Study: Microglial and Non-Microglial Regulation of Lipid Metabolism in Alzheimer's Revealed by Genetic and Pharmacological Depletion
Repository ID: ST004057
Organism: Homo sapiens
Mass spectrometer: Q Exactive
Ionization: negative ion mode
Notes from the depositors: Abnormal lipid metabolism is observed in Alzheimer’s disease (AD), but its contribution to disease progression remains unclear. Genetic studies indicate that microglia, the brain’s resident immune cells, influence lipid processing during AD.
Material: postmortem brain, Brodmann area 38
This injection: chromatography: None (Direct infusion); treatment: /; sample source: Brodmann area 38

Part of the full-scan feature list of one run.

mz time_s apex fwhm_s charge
768.951 2 6.5e4 7 -
740.937 2 6.5e4 7 -
756.930 3 6.8e4 5 -
862.647 3 7.2e4 6 -
758.946 3 7.0e4 4 -
580.359 3 5.2e4 3 2
608.957 3 4.2e4 5 -
742.951 4 7.6e4 7 -
674.946 4 7.3e4 5 -
770.947 4 7.1e4 7 -
824.936 4 6.3e4 6 -
793.431 4 6.0e4 5 -
774.957 4 4.7e4 5 -
760.480 4 7.4e4 5 2
934.656 4 7.2e4 6 -
822.557 4 7.1e4 6 -
580.267 4 6.6e4 6 -
867.514 4 6.6e4 7 -
822.573 4 6.3e4 6 -
590.966 4 6.2e4 4 -
727.541 4 6.1e4 6 -
575.942 4 5.9e4 6 -
762.514 4 5.8e4 3 -
808.943 4 5.5e4 6 -
608.280 4 5.1e4 5 -
704.428 4 5.1e4 6 -
836.937 4 5.0e4 5 -
581.961 4 4.9e4 4 -
575.952 4 4.9e4 3 -
627.526 4 4.7e4 3 -
778.531 4 4.4e4 4 -
607.883 4 4.4e4 4 -
925.918 5 5.5e4 5 -
630.535 5 5.0e4 12 -
573.352 5 4.4e4 6 -
724.961 5 4.3e4 6 -
556.299 5 4.2e4 5 -
593.445 5 6.2e4 3 -
859.927 5 4.6e4 4 -
858.921 6 4.6e4 7 -
595.884 6 6.2e4 6 -
678.457 9 6.8e4 5 -
901.537 10 7.6e4 16 -
551.951 10 5.2e4 5 -
754.532 10 3.4e4 4 -
617.867 10 4.8e4 7 -
614.752 10 4.4e4 4 -
842.498 10 4.4e4 4 -
675.481 10 4.3e4 12 -
610.445 10 4.0e4 6 -
858.938 10 3.4e4 3 -
780.524 11 6.7e4 10 -
879.494 11 6.4e4 5 -
762.513 11 5.7e4 2 -
756.930 11 4.6e4 3 -
695.408 11 3.7e4 4 -
602.514 11 3.6e4 4 -
665.434 11 3.1e4 5 -
847.637 11 3.0e4 5 -
806.564 11 3.0e4 4 -
781.512 11 5.6e4 6 -
770.946 11 5.2e4 7 -
818.834 11 4.9e4 5 -
861.634 11 4.0e4 6 -
760.540 11 3.5e4 5 -
563.499 14 3.4e4 5 -
854.490 15 5.0e4 9 -
595.489 15 5.0e4 4 -
709.957 15 4.6e4 3 -
702.509 15 3.3e4 5 -
879.599 15 7.5e4 5 -
693.362 15 7.0e4 4 -
698.966 15 6.8e4 15 -
658.439 15 6.5e4 8 -
851.519 15 6.2e4 14 -
665.330 15 6.0e4 20 -
793.551 15 5.9e4 17 -
889.554 15 5.8e4 16 -
792.381 15 5.7e4 9 -
582.373 15 5.4e4 6 -
626.522 15 4.8e4 5 -
906.514 15 4.7e4 13 -
790.495 15 4.2e4 10 -
869.603 15 3.8e4 4 -
618.875 15 3.7e4 4 -
602.360 15 3.5e4 5 -
871.563 16 7.5e4 23 -
579.273 16 6.1e4 12 -
551.185 16 5.1e4 8 -
824.569 16 5.0e4 13 -
759.495 16 5.0e4 9 -
585.322 16 4.9e4 10 -
823.576 16 4.5e4 3 -
826.553 16 6.9e4 5 -
845.558 16 4.3e4 4 -
843.510 17 5.1e4 12 -
566.518 17 4.2e4 7 -
692.955 18 4.7e4 3 -
617.868 19 5.3e4 4 -
643.549 19 4.7e4 14 -
